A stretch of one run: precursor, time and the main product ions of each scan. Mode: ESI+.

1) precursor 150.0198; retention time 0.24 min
data <- data.frame(x = c(84.0519, 98.9823, 102.0637, 110.9807, 97.0359, 79.0032, 147.0016, 97.9727),
  y = c(100, 21, 11, 10, 7, 5, 5, 5))

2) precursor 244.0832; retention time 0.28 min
data <- data.frame(x = c(244.0832, 143.0270, 84.0877, 161.0342, 226.0748, 173.0352, 137.0513, 170.0378, 121.0827, 84.0516, 160.0522, 136.1064, 119.0260, 102.0221, 163.9923, 163.0358, 155.0887, 162.0359, 165.0707, 153.1077, 202.0612, 185.0353, 184.0520, 234.0961, 113.0141, 101.0149, 131.0284, 155.0257, 112.0554, 177.0134, 104.1120),
  y = c(100, 18, 17, 13, 13, 12, 12, 10, 10, 8, 7, 7, 7, 7, 7, 6, 6, 6, 6, 6, 6, 6, 6, 5, 5, 5, 5, 5, 5, 5, 5))

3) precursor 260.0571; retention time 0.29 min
data <- data.frame(x = c(147.0195, 129.0094, 143.0245, 161.0356, 119.0247, 159.0186, 173.0340, 101.0151, 131.0245, 177.0291, 137.0333, 219.0392, 149.0172, 190.9951, 84.0873, 148.0215, 131.0085, 155.0243, 175.0503, 165.0323, 189.0293, 98.9814, 160.0501, 142.0396, 185.0354, 184.0167, 113.0146, 132.0273, 213.1270, 145.0412, 162.0365, 144.0283, 120.0254, 229.0483, 133.0364, 171.0217),
  y = c(100, 63, 33, 30, 28, 21, 21, 19, 16, 16, 13, 13, 10, 10, 10, 9, 9, 9, 7, 7, 7, 6, 6, 6, 6, 5, 5, 5, 5, 5, 5, 5, 5, 5, 5, 4))

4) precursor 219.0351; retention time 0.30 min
data <- data.frame(x = c(147.0197, 119.0253, 129.0095, 101.0148, 131.0249, 137.0351, 161.0347, 143.0244, 113.0141, 149.0339, 149.0180, 148.0212, 173.0349, 121.0226, 155.0249, 120.0266, 159.0197, 165.0305, 102.0159, 111.0103, 130.0103, 163.0004, 144.0281, 189.0388, 103.0122, 83.0055, 139.0330),
  y = c(100, 89, 65, 62, 31, 30, 28, 20, 13, 12, 11, 9, 9, 9, 8, 8, 8, 7, 7, 6, 6, 6, 5, 5, 4, 4, 4))

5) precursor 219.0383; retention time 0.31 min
data <- data.frame(x = c(147.0198, 119.0253, 101.0150, 129.0091, 137.0348, 131.0247, 161.0350, 143.0246, 149.0341, 113.0150, 121.0227, 149.0177, 148.0214, 120.0261, 173.0349, 103.0120, 111.0097, 163.0004, 83.0050, 102.0168, 130.0102, 165.0297, 177.0295, 159.0181, 189.0396, 155.0256, 162.0363, 139.0316, 138.0353, 132.0263, 123.0113),
  y = c(100, 97, 65, 63, 35, 33, 28, 26, 17, 15, 14, 12, 11, 11, 10, 10, 9, 9, 8, 8, 7, 7, 7, 6, 5, 5, 5, 5, 5, 4, 4))

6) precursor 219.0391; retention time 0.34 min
data <- data.frame(x = c(147.0193, 119.0252, 129.0090, 101.0149, 131.0246, 161.0348, 137.0354, 143.0250, 149.0353, 113.0144, 162.9990, 121.0242, 148.0205, 149.0186, 159.0187, 130.0101, 173.0350, 120.0268, 111.0108, 83.0055, 103.0126, 190.9934, 165.0296, 189.0399, 177.0296, 162.0378, 155.0238, 133.0222),
  y = c(100, 94, 64, 60, 33, 32, 31, 25, 14, 13, 12, 11, 10, 10, 10, 9, 8, 8, 8, 7, 7, 7, 7, 6, 5, 5, 5, 4))

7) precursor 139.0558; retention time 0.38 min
data <- data.frame(x = c(93.0515, 121.0459, 137.0515, 119.0411, 110.0412, 139.0558, 95.0680, 92.0313, 82.0476, 66.0426, 94.0500, 120.0436, 122.0488),
  y = c(100, 62, 38, 28, 19, 16, 16, 6, 6, 6, 5, 5, 4))

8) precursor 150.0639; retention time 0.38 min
data <- data.frame(x = c(105.0101, 86.9996, 128.0250, 123.0197, 84.0515, 146.0368, 68.9900, 100.0302, 118.0413, 110.0147, 61.0201, 106.0103, 96.9964, 82.0208, 88.0013, 124.0206, 135.0354, 110.0411, 69.9914, 104.0607, 129.0242, 107.0096, 102.0586, 85.0916, 119.0236, 89.0015, 85.0364, 116.9902, 74.0303),
  y = c(100, 89, 62, 49, 29, 26, 25, 24, 22, 20, 18, 18, 15, 15, 13, 10, 8, 7, 7, 6, 6, 6, 5, 5, 5, 5, 5, 5, 5))

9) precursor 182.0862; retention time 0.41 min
data <- data.frame(x = c(91.0611, 136.0817, 119.0548, 123.0504, 95.0556, 107.0560, 105.0500, 92.0651, 118.0700, 147.0498, 109.0716, 77.0464, 120.0578),
  y = c(100, 66, 61, 53, 39, 15, 11, 8, 7, 7, 6, 5, 4))

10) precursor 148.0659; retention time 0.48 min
data <- data.frame(x = c(84.0876, 84.0508, 105.0096, 86.9998, 128.0252, 85.0908, 91.0625, 74.0325, 123.0192, 100.0298, 133.0556, 92.0589, 135.0352, 131.0245),
  y = c(100, 94, 25, 15, 12, 12, 12, 8, 8, 8, 8, 6, 6, 6))

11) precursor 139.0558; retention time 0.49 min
data <- data.frame(x = c(137.0517, 93.0518, 110.0410, 119.0412, 121.0455, 82.0472, 91.0625, 94.0477, 120.0415, 139.0583, 105.0502, 103.0594, 111.0403, 92.0323, 95.0554, 121.0723, 98.9812, 77.0447, 66.0420),
  y = c(100, 78, 69, 55, 46, 20, 16, 16, 15, 14, 11, 10, 9, 9, 7, 7, 6, 6, 4))

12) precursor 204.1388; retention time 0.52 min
data <- data.frame(x = c(158.1346, 182.9858, 204.1372, 71.0668, 200.9951, 157.0095, 195.0416, 164.9756, 174.9907, 138.9972, 177.0302, 154.9915, 99.0507, 128.9899, 159.1397, 191.0148, 161.0318, 173.0012, 131.0237, 162.0582, 133.0398, 84.0872, 184.9784, 96.0520, 120.9870, 126.0600, 147.0568, 98.9829, 130.0554, 173.0324, 134.0862),
  y = c(100, 46, 31, 24, 22, 19, 15, 14, 14, 14, 12, 10, 9, 9, 9, 8, 8, 8, 7, 7, 6, 6, 6, 6, 6, 6, 6, 6, 6, 5, 5))

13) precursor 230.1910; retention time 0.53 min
data <- data.frame(x = c(100.0825, 143.0280, 84.0887, 131.0240, 119.0248, 114.0970, 230.1910, 72.0879, 161.0342, 112.0572, 196.0623, 116.0780, 99.0965, 86.1015, 228.1448, 84.9675, 101.0165, 145.0406, 150.0485, 96.0833, 144.0241, 98.9825, 137.0335, 160.0537, 140.1129, 155.0246, 84.0512, 142.0931, 219.0303, 135.0635, 178.0424, 177.0642, 158.0393, 174.9826, 214.1506, 72.0521),
  y = c(100, 11, 11, 11, 11, 10, 10, 9, 9, 9, 8, 7, 6, 6, 6, 6, 6, 6, 6, 5, 5, 5, 5, 5, 5, 5, 5, 5, 5, 5, 5, 4, 4, 4, 4, 4))

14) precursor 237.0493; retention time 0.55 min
data <- data.frame(x = c(203.0563, 98.9818, 116.9923, 185.0461, 84.9670, 204.0555, 146.0663, 167.0344, 205.0553, 213.0401, 136.0814, 162.9957, 128.9925, 234.9588, 135.0012, 229.0443, 138.0614, 184.0184, 179.0276, 119.0259, 102.9773, 147.0005, 159.0014, 153.0437, 168.0342, 231.0486, 234.0504, 161.0217, 158.0268, 177.0308, 205.0201, 186.0498, 153.0167, 137.0494, 101.0164, 146.1034),
  y = c(100, 47, 25, 23, 19, 18, 15, 15, 14, 11, 10, 9, 9, 9, 9, 8, 7, 7, 6, 6, 6, 6, 6, 5, 5, 5, 5, 5, 5, 5, 5, 5, 5, 5, 5, 4))

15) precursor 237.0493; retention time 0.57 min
data <- data.frame(x = c(203.0558, 98.9822, 204.0572, 116.9920, 185.0450, 167.0331, 205.0536, 110.9824, 84.9678, 146.0661, 135.0014, 234.9554, 143.0272, 128.9930, 144.9874, 84.0890, 173.0360, 136.0828, 213.0426, 153.0513, 162.9974, 189.0123, 161.0341, 179.0592, 195.0309, 149.0385, 123.0504, 177.0356, 177.0158, 110.0830, 225.0354, 159.0003, 137.0307, 169.9364, 91.0618, 132.0330),
  y = c(100, 58, 31, 30, 20, 19, 18, 15, 15, 12, 12, 12, 11, 10, 9, 8, 7, 7, 7, 7, 7, 7, 6, 6, 6, 5, 5, 5, 5, 5, 5, 5, 4, 4, 4, 4))

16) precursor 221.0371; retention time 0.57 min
data <- data.frame(x = c(119.0250, 147.0189, 129.0095, 101.0156, 189.0418, 137.0339, 131.0234, 162.0595, 149.0177, 143.0256, 131.0084, 149.0340, 120.0274, 163.0007, 161.0346, 173.0345, 121.0226, 165.0298, 177.0322, 162.0367, 113.0125, 138.0625, 85.0360, 171.0321, 133.0402, 102.0158, 153.0196, 98.9821, 155.0231, 133.0151, 135.0018, 139.0322, 145.0235, 132.0288, 172.0342, 144.0251),
  y = c(100, 64, 52, 52, 29, 26, 23, 20, 19, 18, 17, 17, 17, 15, 15, 14, 13, 10, 10, 10, 9, 9, 9, 9, 9, 9, 8, 8, 8, 7, 7, 7, 7, 7, 7, 7))

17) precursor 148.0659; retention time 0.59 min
data <- data.frame(x = c(84.0514, 84.0881, 87.0002, 105.0103, 123.0201, 68.9901, 82.0201, 91.0608, 119.0258),
  y = c(100, 51, 19, 18, 16, 10, 8, 6, 5))

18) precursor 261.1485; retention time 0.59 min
data <- data.frame(x = c(84.0886, 147.0209, 86.1041, 129.0089, 195.1194, 119.0244, 254.0571, 161.0363, 131.0244, 213.1293, 173.0363, 166.0763, 246.0946, 130.0553, 98.9802, 129.1080, 229.0455, 189.0137, 149.0321, 84.0515, 143.0245, 148.0650, 130.0928, 162.0380, 162.0632, 219.0371, 236.0471, 218.9884, 160.0307, 170.0858, 149.0188, 131.0070, 215.1487, 101.0132, 185.0407, 261.1468),
  y = c(100, 53, 40, 40, 28, 25, 25, 23, 23, 22, 21, 19, 19, 18, 17, 16, 16, 14, 14, 13, 13, 13, 12, 12, 11, 11, 11, 11, 11, 11, 11, 11, 11, 10, 9, 9))

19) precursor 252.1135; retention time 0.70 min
data <- data.frame(x = c(136.0677, 137.0518, 234.9567, 138.0550, 162.0598, 161.0743),
  y = c(100, 45, 13, 6, 4, 4))

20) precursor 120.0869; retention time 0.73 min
data <- data.frame(x = c(103.0607, 105.0516, 91.0611, 95.0559, 77.0452, 104.0644, 120.0858, 102.0517, 118.0696, 106.0553, 92.0628),
  y = c(100, 72, 46, 27, 27, 19, 18, 14, 10, 9, 5))

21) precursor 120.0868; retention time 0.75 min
data <- data.frame(x = c(103.0604, 105.0507, 91.0603, 77.0458, 95.0553, 120.0860, 118.0701, 102.0524, 92.0640, 104.0625, 93.0766),
  y = c(100, 71, 48, 38, 33, 17, 12, 10, 7, 7, 6))

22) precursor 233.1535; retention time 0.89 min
data <- data.frame(x = c(216.9441, 198.9333, 86.1029, 168.9305, 74.0688, 110.0765, 116.9912, 165.1083, 84.0851, 186.9436, 98.9811, 132.1086, 134.0662, 194.9532, 158.9333, 135.0033, 120.0866, 176.9420, 84.9689, 175.0285),
  y = c(100, 92, 76, 74, 62, 49, 41, 41, 41, 39, 38, 38, 38, 36, 36, 34, 33, 32, 31, 31))

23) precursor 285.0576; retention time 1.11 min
data <- data.frame(x = c(188.0759, 146.0651, 263.9082, 159.0968, 144.0870, 118.0719, 189.0788, 132.0877, 130.0676, 244.9381, 245.8983, 147.0661, 234.9528, 84.0883, 260.0503, 227.8930, 264.9185, 145.0892, 170.0673, 264.9984, 143.0799, 94.0739),
  y = c(100, 70, 28, 23, 23, 14, 12, 11, 11, 9, 8, 6, 6, 6, 6, 6, 5, 5, 5, 5, 5, 5))

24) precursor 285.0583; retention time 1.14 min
data <- data.frame(x = c(146.0660, 188.0749, 144.0855, 263.9086, 159.0968, 118.0712, 147.0697, 234.9534, 170.0658, 130.0717, 157.0832, 132.0851, 244.9391, 143.0789, 227.8904, 239.1776, 264.9071, 217.0760, 269.9253, 70.0768, 120.0878, 155.0870, 240.0219, 142.0679, 238.1605),
  y = c(100, 94, 33, 27, 20, 19, 14, 14, 13, 12, 11, 11, 9, 7, 7, 6, 6, 6, 6, 6, 6, 6, 6, 5, 5))

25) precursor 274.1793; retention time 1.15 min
data <- data.frame(x = c(234.9557, 252.9657, 86.1045, 216.9429, 235.9576, 157.1396, 198.9342, 176.9423, 84.0865),
  y = c(100, 32, 12, 11, 8, 7, 5, 4, 4))

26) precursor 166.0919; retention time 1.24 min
data <- data.frame(x = c(120.0870, 103.0604, 84.9674, 142.9905, 105.0513, 91.0611, 133.9848, 104.0637, 102.9775, 120.9876),
  y = c(100, 67, 48, 22, 11, 11, 10, 8, 6, 5))

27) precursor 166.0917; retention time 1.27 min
data <- data.frame(x = c(120.0868, 103.0606, 84.9673, 142.9905, 105.0510, 91.0616, 93.0762, 104.0643, 77.0469, 79.0618, 133.9858, 102.9775),
  y = c(100, 75, 57, 17, 15, 13, 7, 6, 6, 6, 5, 5))

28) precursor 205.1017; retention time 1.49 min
data <- data.frame(x = c(146.0655, 118.0711, 143.0780, 144.0859, 132.0866, 142.0713, 170.0662, 130.0714, 115.0610, 159.0978, 174.9897, 188.0749, 117.0660, 119.0741, 91.0614, 147.0695, 155.0658, 184.9737, 138.9695, 156.9799),
  y = c(100, 97, 46, 43, 29, 24, 22, 18, 18, 14, 14, 12, 11, 8, 7, 6, 6, 5, 4, 4))

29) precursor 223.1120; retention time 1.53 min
data <- data.frame(x = c(120.0870, 174.9868, 184.9763, 176.9885, 131.0075, 185.0871, 166.0894, 160.1193, 84.0853, 121.0895, 103.0602, 188.9788),
  y = c(100, 16, 15, 12, 8, 7, 6, 6, 6, 6, 6, 6))

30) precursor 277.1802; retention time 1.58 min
data <- data.frame(x = c(234.9562, 136.0816, 252.9662, 216.9452, 100.0822, 198.9355, 235.9564, 118.0908, 236.9531, 91.0615, 116.0749, 119.0560, 213.9266, 254.9661),
  y = c(100, 27, 27, 19, 16, 11, 9, 9, 8, 8, 7, 7, 6, 4))

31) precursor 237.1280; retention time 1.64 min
data <- data.frame(x = c(234.9561, 216.9457, 198.9362, 120.0863, 201.9282, 169.9384, 186.9449, 174.9895, 185.9328, 203.9399, 183.9163, 110.0783, 213.9266, 167.9213, 204.9503, 219.9359),
  y = c(100, 21, 20, 15, 9, 7, 6, 6, 6, 6, 5, 5, 5, 5, 5, 4))

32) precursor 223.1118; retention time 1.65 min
data <- data.frame(x = c(120.0870, 186.0955, 108.0747, 185.0869, 174.9886, 184.9721, 146.0692, 103.0615, 107.0680, 84.0884, 221.0618, 166.0941, 84.9652, 158.9980, 158.9781, 131.0112, 121.0923, 179.0030, 194.9930, 156.9824),
  y = c(100, 41, 29, 23, 22, 17, 13, 13, 9, 9, 8, 8, 7, 7, 6, 6, 6, 6, 5, 5))

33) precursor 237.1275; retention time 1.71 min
data <- data.frame(x = c(234.9550, 120.0877, 216.9447, 203.9438, 198.9339, 213.9272, 169.9387, 201.9270, 167.9275, 185.9326, 204.9527, 208.9325, 84.0894, 166.0918, 217.9391),
  y = c(100, 23, 18, 14, 12, 12, 10, 8, 8, 7, 7, 6, 5, 5, 5))

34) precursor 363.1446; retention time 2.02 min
data <- data.frame(x = c(304.0956, 278.1173, 260.1049, 86.0421, 305.1037, 144.0857, 310.9176, 261.1052, 111.0627, 279.1192, 282.0347, 232.1125, 113.0776, 314.8870, 231.0793, 305.8715, 84.0883, 148.0502),
  y = c(100, 35, 29, 19, 12, 8, 8, 8, 6, 6, 5, 5, 5, 5, 5, 5, 5, 5))

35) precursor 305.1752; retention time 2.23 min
data <- data.frame(x = c(100.0820, 263.9088, 146.0859, 137.1134, 86.1031, 125.0643, 85.0349, 266.1895, 281.9205, 259.1635, 264.2187, 245.8980, 144.1047, 221.1659, 264.9082, 158.1247, 115.0837, 132.1092, 84.0891, 143.0761, 97.0709, 199.1015, 126.0694, 261.9075, 136.0804, 112.0833, 248.9506, 145.1012, 110.0689, 266.9573, 262.1940, 155.0870, 156.0740),
  y = c(100, 77, 39, 31, 21, 21, 15, 14, 14, 13, 13, 13, 12, 12, 11, 10, 10, 9, 8, 8, 8, 6, 6, 6, 6, 6, 6, 6, 5, 5, 5, 5, 5))

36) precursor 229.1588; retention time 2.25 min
data <- data.frame(x = c(116.0761, 86.1029, 70.0740, 72.0890, 174.9907, 175.9882, 200.9527, 123.0480, 156.9832, 110.0762, 117.0757, 186.9725, 170.9727, 201.9469),
  y = c(100, 80, 40, 38, 12, 9, 8, 7, 7, 6, 6, 6, 6, 5))

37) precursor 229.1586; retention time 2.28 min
data <- data.frame(x = c(116.0763, 86.1039, 70.0732, 72.0880, 121.0729, 175.9896, 117.0794, 149.0665, 174.9866, 84.0882, 200.9523, 123.0518, 69.0774),
  y = c(100, 60, 37, 28, 10, 10, 9, 9, 8, 8, 8, 7, 5))

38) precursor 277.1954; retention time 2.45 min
data <- data.frame(x = c(234.9554, 206.1219, 252.9659, 107.0547, 216.9450, 235.9548, 236.9536, 186.0956, 198.9346, 149.0656, 253.9661, 169.9352, 275.1169, 156.0832, 277.1969, 213.9249, 207.1264, 100.0837),
  y = c(100, 47, 28, 19, 15, 11, 9, 8, 7, 6, 6, 6, 6, 5, 5, 5, 4, 4))

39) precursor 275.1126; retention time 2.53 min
data <- data.frame(x = c(234.9557, 252.9671, 162.0607, 235.9558, 206.1218, 216.9439, 275.1156, 238.1848, 198.9352, 256.1939, 169.0803, 107.0573, 236.9506, 215.0875, 156.0866, 84.0873, 254.0393, 228.0562, 220.1776, 184.0824, 238.0405, 146.0659, 110.0774, 264.0240),
  y = c(100, 37, 30, 14, 14, 12, 12, 11, 11, 11, 8, 7, 7, 7, 6, 6, 6, 5, 5, 5, 5, 4, 4, 4))

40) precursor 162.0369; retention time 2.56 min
data <- data.frame(x = c(116.0556, 144.0503, 134.0652, 89.0458, 145.0557, 107.0551, 117.0607, 133.0581, 146.0644, 119.0245, 128.0304, 106.0715, 105.0501, 91.0615),
  y = c(100, 70, 44, 36, 14, 12, 9, 9, 7, 6, 6, 5, 5, 5))

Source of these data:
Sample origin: Mus musculus
Instrument: impact
This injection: material: feces; infection phase: post; method: LC-MS C18 positive ESI, maXis Impact; time: day 14 post-infection; health: Chagas disease (infected); treatment: Trypanosoma cruzi infection (CL+Luc); extract: 50% methanol; latitude and longitude as deposited: 32.84 N, 117.26 W
Tags: Chagas, fecal, Trypanosoma cruzi
